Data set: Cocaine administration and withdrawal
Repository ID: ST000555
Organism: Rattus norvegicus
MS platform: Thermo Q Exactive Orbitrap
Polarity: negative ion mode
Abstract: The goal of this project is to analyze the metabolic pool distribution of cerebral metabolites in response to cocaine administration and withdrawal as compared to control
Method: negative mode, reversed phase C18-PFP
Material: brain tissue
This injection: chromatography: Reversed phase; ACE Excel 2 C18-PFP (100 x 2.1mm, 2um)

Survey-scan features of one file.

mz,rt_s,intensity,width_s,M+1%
493.2,181,9.6e3,2,-
907.0,181,6.2e3,3,-
725.0,181,5.6e3,3,-
509.3,182,5.5e3,2,-
909.3,182,6.4e3,3,-
429.3,182,6.4e3,3,-
373.1,183,1.5e4,3,-
309.2,183,5.8e3,2,-
283.2,184,2.2e4,2,20
841.1,184,1.3e4,2,33
926.6,184,1.3e4,3,-
638.9,184,1.2e4,2,57
575.2,184,1.0e4,3,-
796.1,184,9.9e3,4,-
305.1,184,8.1e3,3,-
287.2,184,7.0e3,2,-
880.1,184,6.8e3,2,67
301.1,184,6.1e3,4,-
796.7,184,5.6e3,3,-
553.1,184,3.0e4,2,39
348.9,184,2.0e4,3,-
281.1,184,1.8e4,2,-
818.6,184,1.4e4,3,60
224.1,184,1.4e4,2,-
280.2,184,7.8e3,2,-
363.1,184,6.6e3,3,-
679.9,184,5.3e3,4,-
558.1,185,1.5e4,4,-
377.0,186,7.9e3,2,-
667.4,186,6.0e3,4,-
545.2,186,8.0e3,4,42
539.1,186,6.3e3,3,-
666.8,186,2.5e4,4,-
889.1,186,1.7e4,2,-
829.4,186,9.7e3,4,23
432.3,186,9.2e3,2,-
593.5,186,8.6e3,3,-
468.3,186,6.0e3,4,-
228.1,187,3.9e4,2,21
627.9,187,3.0e4,3,-
756.0,187,1.6e4,2,33
909.7,187,1.2e4,2,-
794.0,187,1.2e4,4,75
750.0,187,1.1e4,3,-
354.2,187,8.7e3,3,-
472.3,187,8.1e3,4,-
994.8,187,8.0e3,4,-
360.2,187,7.6e3,3,-
473.2,187,7.2e3,2,-
422.3,187,7.2e3,4,-
312.2,187,7.0e3,3,34
769.8,187,6.9e3,2,-
415.2,187,6.7e3,8,-
469.2,187,6.7e3,5,-
612.1,187,6.1e3,3,-
745.8,187,5.9e3,4,-
601.2,187,5.4e3,2,-
998.7,187,3.5e4,2,41
511.1,187,3.4e4,3,30
754.0,187,2.7e4,2,50
752.0,187,2.5e4,3,65
773.8,187,2.5e4,3,49
628.8,187,2.3e4,3,-
996.8,187,1.9e4,2,73
775.8,187,1.9e4,3,41
470.4,187,1.8e4,3,-
789.9,187,1.5e4,3,70
787.8,187,1.5e4,2,-
632.9,187,1.3e4,3,37
225.0,187,1.3e4,3,-
627.1,187,1.2e4,3,-
385.1,187,1.1e4,2,38
777.8,187,1.1e4,3,-
791.9,187,1.0e4,3,-
771.8,187,1.0e4,3,60
585.3,187,9.1e3,4,53
527.0,187,9.0e3,3,-
300.2,187,7.7e3,3,-
368.2,187,7.2e3,3,-
127.1,187,6.6e3,2,-
822.4,187,6.5e3,4,61
190.1,187,5.7e3,2,-
624.4,187,5.5e3,2,-
896.5,187,5.4e3,3,-
702.9,188,1.9e4,2,37
367.3,188,1.1e4,2,-
326.0,188,9.8e3,4,-
742.9,188,8.7e3,3,56
448.3,188,7.7e3,3,36
562.3,188,6.8e3,3,-
525.0,188,6.3e3,3,-
977.0,188,5.8e3,4,67
916.0,188,5.7e3,4,-
700.9,188,1.8e4,3,68
792.9,188,1.5e4,2,61
328.0,188,1.0e4,4,-
757.8,188,6.9e3,6,-
235.2,188,6.6e3,2,-
750.9,188,5.9e3,4,-
592.9,188,5.5e3,3,-
700.6,189,1.6e4,3,-
310.2,189,6.3e3,2,-
550.3,189,5.9e3,3,-
458.1,189,1.8e4,3,39
500.2,189,8.9e3,2,-
605.2,191,7.8e3,3,-
717.3,191,5.7e3,4,-
223.2,191,9.4e3,2,-
361.2,191,7.6e3,2,-
281.2,191,7.2e3,2,-
431.2,191,3.8e4,2,21
537.3,191,8.3e3,2,-
989.2,192,1.3e4,3,-
988.3,192,8.3e3,5,-
641.4,192,5.8e3,7,-
962.1,192,1.2e4,4,57
739.7,192,5.6e3,2,-
885.5,192,5.4e3,2,53
285.2,193,1.1e4,2,-
391.2,193,5.8e3,7,-
505.3,193,8.5e3,2,41
972.7,193,6.4e3,5,73
488.2,194,1.8e4,2,39
961.5,194,1.6e4,5,75
376.1,194,1.0e4,2,-
763.2,194,5.5e3,3,-
320.0,195,7.4e3,3,-
979.9,195,7.0e3,2,80
458.2,195,2.3e4,2,-
346.1,196,1.0e4,2,38
281.2,196,1.0e4,2,-
967.2,196,7.6e3,2,52
383.0,196,6.9e3,2,-
695.0,196,6.6e3,3,-
555.9,196,5.4e3,4,55
675.1,196,3.0e4,2,40
359.1,196,1.6e4,2,30
190.1,196,8.7e3,3,-
400.1,196,6.2e3,2,-
442.6,196,5.4e3,4,-
390.2,197,8.2e3,2,-
702.5,197,6.4e3,2,43
197.0,198,1.2e4,3,-
263.1,198,1.1e4,2,-
341.2,198,6.1e3,3,-
270.1,198,5.5e3,2,-
322.3,198,7.1e3,2,-
333.2,199,1.1e4,2,-
240.1,199,7.2e3,2,-
407.2,199,5.9e3,2,-
476.2,200,1.5e4,2,39
243.2,200,9.0e3,2,-
638.2,200,5.8e3,3,-
708.6,200,9.7e3,3,-
149.1,200,5.8e3,2,-
851.2,201,8.3e3,5,-
988.3,201,1.4e4,2,61
405.3,201,9.8e3,2,26
850.7,201,6.4e3,4,-
719.2,201,6.4e3,2,-
304.1,201,3.0e4,2,19
350.2,201,2.7e4,2,23
326.2,201,7.7e3,3,-
279.1,201,7.0e3,2,-
372.2,201,5.9e3,4,-
493.4,202,1.0e4,2,32
670.2,202,8.4e3,4,-
893.7,202,6.6e3,2,-
528.1,202,6.4e3,3,46
796.8,202,7.0e3,2,-
460.2,203,3.8e4,2,23
409.3,203,3.0e4,2,24
190.1,203,1.4e4,3,-
292.2,203,1.2e4,2,29
213.1,203,1.0e4,3,-
481.3,203,7.6e3,1,40
633.4,203,5.8e3,5,-
453.1,203,6.0e3,3,43
322.2,204,1.3e4,2,21
605.1,204,2.1e4,3,27
488.3,204,1.3e4,2,32
720.6,204,1.2e4,4,64
664.5,204,8.0e3,3,-
335.2,205,2.4e4,2,25
798.6,205,9.9e3,3,38
540.3,205,7.3e3,3,40
787.7,205,3.5e4,4,31
935.2,205,1.1e4,3,39
592.5,205,7.4e3,2,-
931.8,205,6.1e3,3,-
451.4,205,5.5e3,3,44
787.5,206,3.2e4,5,35
281.2,206,1.9e4,2,15
794.1,206,9.7e3,5,-
931.2,206,7.1e3,4,80
784.7,206,6.7e3,3,-
324.3,206,2.1e4,2,18
902.6,206,1.1e4,2,56
161.1,206,5.9e3,5,-
996.0,206,5.7e3,4,-
